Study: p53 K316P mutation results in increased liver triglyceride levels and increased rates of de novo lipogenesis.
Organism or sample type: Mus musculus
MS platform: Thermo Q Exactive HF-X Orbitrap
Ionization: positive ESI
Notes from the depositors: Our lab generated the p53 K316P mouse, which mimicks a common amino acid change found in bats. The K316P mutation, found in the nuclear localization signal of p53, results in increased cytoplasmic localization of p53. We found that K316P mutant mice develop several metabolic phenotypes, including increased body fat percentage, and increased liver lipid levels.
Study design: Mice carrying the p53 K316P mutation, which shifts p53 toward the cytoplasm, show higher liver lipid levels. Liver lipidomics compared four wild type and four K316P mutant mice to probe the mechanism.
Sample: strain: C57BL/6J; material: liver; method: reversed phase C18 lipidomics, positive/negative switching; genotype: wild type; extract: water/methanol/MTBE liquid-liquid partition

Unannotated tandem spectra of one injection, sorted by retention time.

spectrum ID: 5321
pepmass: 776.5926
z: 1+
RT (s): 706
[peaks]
146.982,262 184.073,64 612.609,40 652.600,999
776.593,177

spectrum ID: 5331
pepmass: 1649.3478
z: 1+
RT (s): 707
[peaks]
146.982,155 184.073,39 198.089,41 612.606,32
652.600,999 653.603,588 776.593,866 777.596,562
835.666,497 836.669,383

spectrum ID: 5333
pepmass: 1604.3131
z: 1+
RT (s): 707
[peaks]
125.000,44 184.073,999 185.077,58

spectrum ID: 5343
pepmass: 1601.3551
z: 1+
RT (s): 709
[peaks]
125.000,47 184.074,999 185.077,53

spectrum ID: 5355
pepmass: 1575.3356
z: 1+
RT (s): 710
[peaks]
125.000,49 184.073,999 185.077,57

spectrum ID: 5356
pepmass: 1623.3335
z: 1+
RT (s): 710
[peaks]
146.982,322 184.074,368 198.089,102 586.593,35
612.608,38 613.615,35 626.585,963 627.589,595
652.601,999 653.604,686 750.578,901 751.581,625
776.594,865 777.597,642 809.651,561 810.655,430
835.667,512 836.670,451

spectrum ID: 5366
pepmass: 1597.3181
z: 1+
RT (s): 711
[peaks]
146.982,184 184.073,255 198.089,52 586.592,38
626.585,999 627.588,691 750.577,996 751.581,748
809.651,583 810.654,543

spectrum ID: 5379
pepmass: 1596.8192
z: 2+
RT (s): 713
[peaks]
626.585,930 627.588,214 750.577,887 751.581,218
809.651,999 810.654,274

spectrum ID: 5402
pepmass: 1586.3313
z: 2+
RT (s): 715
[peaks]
586.589,328 604.603,258 626.584,614 627.589,470
633.577,197 634.587,215 750.576,735 751.579,463
752.579,262 798.654,242 799.151,277 799.654,172
809.652,721 810.655,587 811.653,246 890.688,186
933.629,304 934.635,212 1192.004,321 1192.491,999
1192.982,954 1193.468,310

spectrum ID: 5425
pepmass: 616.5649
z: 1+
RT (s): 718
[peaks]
60.999,21 81.070,9 95.086,11 97.906,8
143.072,11 175.859,9 261.907,9 575.620,10
616.564,999

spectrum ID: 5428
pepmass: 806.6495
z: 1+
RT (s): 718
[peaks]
60.996,13 68.983,7 86.097,15 106.964,6
143.068,6 184.073,162 644.597,9 806.648,999

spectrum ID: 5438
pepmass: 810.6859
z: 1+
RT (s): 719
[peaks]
86.097,197 146.982,115 184.073,999 214.803,41
214.822,44 252.268,32 264.268,339 282.278,31
626.582,57 627.588,468 751.579,220

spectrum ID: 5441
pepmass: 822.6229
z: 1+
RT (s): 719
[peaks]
60.995,87 120.966,51 164.009,55 184.074,174
681.582,49 822.619,999

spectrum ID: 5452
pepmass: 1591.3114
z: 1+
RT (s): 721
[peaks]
214.769,47 806.649,999 807.652,978

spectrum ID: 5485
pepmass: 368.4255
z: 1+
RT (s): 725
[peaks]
60.081,8 368.425,999

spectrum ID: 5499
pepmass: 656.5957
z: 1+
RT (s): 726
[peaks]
57.070,8 60.994,7 60.997,11 71.086,8
298.140,7 302.164,12 318.334,7 333.256,6
467.218,6 551.494,6 656.595,999

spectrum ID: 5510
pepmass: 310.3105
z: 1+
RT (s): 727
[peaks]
302.163,10 310.310,999

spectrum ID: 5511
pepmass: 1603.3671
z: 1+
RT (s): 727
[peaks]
125.000,52 184.073,999 185.077,48

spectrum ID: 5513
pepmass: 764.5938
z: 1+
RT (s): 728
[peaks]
146.982,271 600.606,43 640.600,999 764.592,220

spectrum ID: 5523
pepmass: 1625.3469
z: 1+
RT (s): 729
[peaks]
146.982,174 198.089,49 600.607,37 640.600,999
641.603,643 764.592,968 765.595,733 823.666,605
824.669,493

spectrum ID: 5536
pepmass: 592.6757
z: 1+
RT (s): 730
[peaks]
57.070,5 197.081,6 238.253,7 239.256,7
250.253,56 251.256,83 252.259,28 264.268,10
265.272,17 266.275,8 268.263,7 269.267,17
270.270,5 310.310,15 592.676,999

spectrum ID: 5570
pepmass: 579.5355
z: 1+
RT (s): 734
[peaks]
55.055,85 57.071,820 60.997,35 67.055,175
69.070,166 71.086,743 81.070,338 83.086,287
85.102,550 95.086,563 97.102,258 99.117,70
109.102,358 111.117,99 123.117,180 137.132,72
151.149,39 165.163,33 214.900,93 239.237,119
267.269,99 579.533,999

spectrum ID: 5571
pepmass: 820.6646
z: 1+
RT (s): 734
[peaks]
60.997,9 96.069,5 184.074,21 640.601,9
658.618,8 802.651,7 820.664,999

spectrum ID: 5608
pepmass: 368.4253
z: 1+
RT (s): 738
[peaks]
60.081,11 368.425,999

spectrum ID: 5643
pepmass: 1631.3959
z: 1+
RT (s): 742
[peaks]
125.000,55 184.073,999 185.077,50

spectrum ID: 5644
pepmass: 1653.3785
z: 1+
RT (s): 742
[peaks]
146.982,173 198.089,49 614.621,37 654.616,999
655.619,625 778.608,992 779.611,678 780.618,35
837.682,621 838.684,479 839.690,32

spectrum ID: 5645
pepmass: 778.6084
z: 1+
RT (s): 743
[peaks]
146.982,278 614.622,46 654.616,999 778.609,196

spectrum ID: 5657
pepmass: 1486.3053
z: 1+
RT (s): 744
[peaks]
146.982,234 615.623,32 654.616,999 655.619,856
778.607,937 779.611,891 837.681,419 838.684,457

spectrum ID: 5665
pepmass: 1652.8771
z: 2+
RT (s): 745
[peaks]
654.617,999 655.620,211 778.609,893 779.613,205
837.683,964 838.686,253

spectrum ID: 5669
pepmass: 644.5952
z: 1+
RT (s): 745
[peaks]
60.996,6 644.596,999

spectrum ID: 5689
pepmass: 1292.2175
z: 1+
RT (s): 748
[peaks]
644.595,630 670.611,999

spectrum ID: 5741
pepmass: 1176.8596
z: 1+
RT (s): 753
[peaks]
86.097,94 125.000,57 184.073,999

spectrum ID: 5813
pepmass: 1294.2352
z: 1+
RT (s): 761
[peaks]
658.612,999

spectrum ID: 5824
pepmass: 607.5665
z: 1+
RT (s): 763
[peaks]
55.055,67 57.071,806 60.998,64 67.055,177
69.070,170 71.086,819 81.070,346 83.086,272
85.102,562 95.086,650 97.102,297 99.117,59
109.102,349 111.117,122 123.117,200 137.132,76
267.268,140 383.138,72 439.200,109 495.268,174
551.327,53 607.560,999

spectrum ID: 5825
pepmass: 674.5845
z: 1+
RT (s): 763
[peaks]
60.995,266 83.085,110 261.888,112 674.581,999

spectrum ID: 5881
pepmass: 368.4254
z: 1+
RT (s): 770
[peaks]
60.081,9 368.426,999

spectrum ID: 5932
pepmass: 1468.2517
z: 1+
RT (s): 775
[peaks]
214.831,117 274.969,81 599.503,33 672.626,715
673.629,558 817.611,910 818.614,999

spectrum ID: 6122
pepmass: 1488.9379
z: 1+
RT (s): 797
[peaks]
109.101,40 263.237,31 272.933,108 290.943,999
291.947,42 591.180,40 599.503,315 600.507,241
889.439,141 890.442,135

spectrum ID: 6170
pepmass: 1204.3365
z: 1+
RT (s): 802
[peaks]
91.058,248 149.045,343 167.056,547 221.084,257
225.043,589 239.095,892 240.096,203 281.052,161
285.009,257 299.062,999 300.063,313 301.061,170
341.020,112 344.978,148 355.071,542 356.071,243
357.069,168 359.029,665 360.030,269 361.027,191
415.038,154 429.090,114

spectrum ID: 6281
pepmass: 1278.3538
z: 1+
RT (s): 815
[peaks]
149.045,482 167.055,500 221.085,337 225.043,615
226.042,172 239.095,928 240.096,191 281.051,157
285.010,407 299.062,999 300.063,312 301.061,175
341.018,109 344.976,126 355.070,677 356.069,274
357.068,171 359.028,607 360.028,189 361.025,186
415.036,108 429.089,122

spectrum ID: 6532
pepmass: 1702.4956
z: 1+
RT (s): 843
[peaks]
121.101,131 123.117,96 135.117,126 137.132,81
147.117,44 149.133,74 163.148,61 237.221,59
245.227,45 263.236,122 265.252,41 547.471,81
549.488,340 550.491,118 573.487,603 574.492,259
575.503,999 576.507,447 599.503,233 600.509,121
601.519,368 602.524,180

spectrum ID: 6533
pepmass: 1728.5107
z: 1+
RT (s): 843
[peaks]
121.102,171 123.117,137 135.117,137 137.133,80
147.117,56 149.133,65 175.148,61 237.221,56
245.228,74 263.237,142 265.253,64 302.207,74
549.491,115 550.490,69 573.488,489 574.492,231
575.504,999 576.507,467 599.503,541 600.507,282
601.519,822 602.522,477

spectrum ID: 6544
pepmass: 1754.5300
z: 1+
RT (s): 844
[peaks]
121.101,133 123.117,125 133.102,71 135.117,113
137.133,69 147.117,49 149.133,78 161.132,56
163.149,68 175.148,53 245.227,47 263.237,162
265.254,75 319.263,47 337.275,61 573.492,107
575.504,673 576.508,310 599.504,886 600.507,390
601.520,999 602.523,486

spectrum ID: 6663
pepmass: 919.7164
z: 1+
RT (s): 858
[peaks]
67.055,428 81.071,608 83.086,599 88.113,872
95.086,448 189.793,392 302.209,999 311.237,506
399.152,424 443.190,411 576.503,715

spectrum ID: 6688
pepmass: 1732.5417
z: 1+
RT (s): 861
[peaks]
121.101,119 123.117,97 135.117,143 137.132,44
149.133,87 163.148,33 237.221,33 239.238,52
247.242,46 263.237,57 265.252,141 339.289,42
549.490,166 550.489,56 575.503,999 576.506,456
577.519,472 578.523,194 601.519,879 602.521,436
603.535,486 604.538,250

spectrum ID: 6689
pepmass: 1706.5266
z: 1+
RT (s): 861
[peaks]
121.101,119 123.117,80 135.117,107 137.133,49
149.133,61 237.221,46 239.236,50 247.242,38
265.252,124 302.208,50 339.290,38 549.488,403
550.490,168 575.503,999 576.507,495 577.519,577
578.521,300 601.519,334 602.521,201 603.535,247
604.536,138

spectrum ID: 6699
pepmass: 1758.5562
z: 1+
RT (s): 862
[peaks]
121.101,96 123.117,67 135.117,90 149.133,43
263.238,62 265.253,103 339.289,44 575.503,313
576.506,163 577.519,251 578.521,107 601.519,999
602.522,487 603.534,328 604.539,191

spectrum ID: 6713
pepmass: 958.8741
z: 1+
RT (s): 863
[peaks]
102.128,999 302.208,40

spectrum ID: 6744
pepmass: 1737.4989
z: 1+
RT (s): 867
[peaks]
575.502,47 577.520,39 597.486,64 599.502,50
601.519,50 623.501,73 624.507,30 853.728,58
854.728,40 879.742,999 880.745,858 905.759,115
906.761,90

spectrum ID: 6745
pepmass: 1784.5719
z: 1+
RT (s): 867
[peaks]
123.117,136 135.117,161 149.132,107 163.149,85
263.238,112 265.254,169 289.253,82 339.290,80
575.504,376 576.505,191 577.520,401 578.524,169
599.505,240 600.505,119 601.519,999 602.524,540
603.536,853 604.540,372 627.535,460 628.537,248
629.553,230 630.552,135

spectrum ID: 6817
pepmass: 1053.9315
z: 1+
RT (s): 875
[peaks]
86.097,94 125.000,54 184.074,999

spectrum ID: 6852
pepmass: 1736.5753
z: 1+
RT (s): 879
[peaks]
121.101,63 123.117,32 135.117,66 149.133,41
239.237,45 247.242,37 265.253,82 577.519,999
578.522,483 603.535,577 604.539,305

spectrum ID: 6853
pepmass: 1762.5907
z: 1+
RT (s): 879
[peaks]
121.101,84 123.117,39 135.117,85 149.133,34
247.242,33 265.253,114 575.503,32 577.519,419
578.522,217 603.535,999 604.538,487 605.546,33
629.550,41

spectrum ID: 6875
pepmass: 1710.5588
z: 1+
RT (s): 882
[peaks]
121.101,56 123.117,41 135.117,55 239.237,46
265.252,88 551.503,207 552.506,92 577.519,999
578.523,494 603.535,312 604.537,178

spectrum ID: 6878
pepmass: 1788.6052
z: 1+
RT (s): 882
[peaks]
123.117,72 135.117,94 137.132,39 149.133,65
247.242,58 263.237,56 265.252,128 339.289,54
575.501,120 576.502,54 577.519,367 578.522,171
601.519,349 602.522,173 603.535,999 604.538,470
605.551,203 606.557,86 629.551,399 630.554,215
631.567,230 632.571,116

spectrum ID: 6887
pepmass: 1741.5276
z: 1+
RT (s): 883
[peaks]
577.519,79 578.523,40 599.501,99 600.504,41
603.535,50 604.538,30 625.516,85 626.521,34
855.740,78 856.744,59 881.757,999 882.760,787
907.773,161 908.777,127

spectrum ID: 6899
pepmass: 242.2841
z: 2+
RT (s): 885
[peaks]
142.159,30 184.206,8 186.221,19 242.284,999

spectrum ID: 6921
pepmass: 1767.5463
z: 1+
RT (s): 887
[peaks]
302.209,42 577.519,45 599.502,76 603.535,65
604.538,38 605.550,30 625.516,142 626.523,62
881.756,650 882.759,606 907.773,999 908.776,940
933.787,119 934.784,137

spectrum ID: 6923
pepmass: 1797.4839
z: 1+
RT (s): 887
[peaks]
149.045,464 167.055,378 221.084,344 225.043,794
226.043,191 239.095,999 240.096,229 241.092,93
281.052,154 285.009,323 299.062,963 300.062,315
301.060,143 344.976,130 355.070,499 356.070,233
357.068,102 359.028,606 360.029,245 361.027,127
415.035,134 429.089,102

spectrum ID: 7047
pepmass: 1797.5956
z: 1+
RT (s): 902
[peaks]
225.044,33 239.095,36 605.549,43 625.518,63
627.533,66 628.534,33 631.567,31 653.547,57
883.773,185 884.775,180 909.788,999 910.791,823
935.804,524 936.806,439
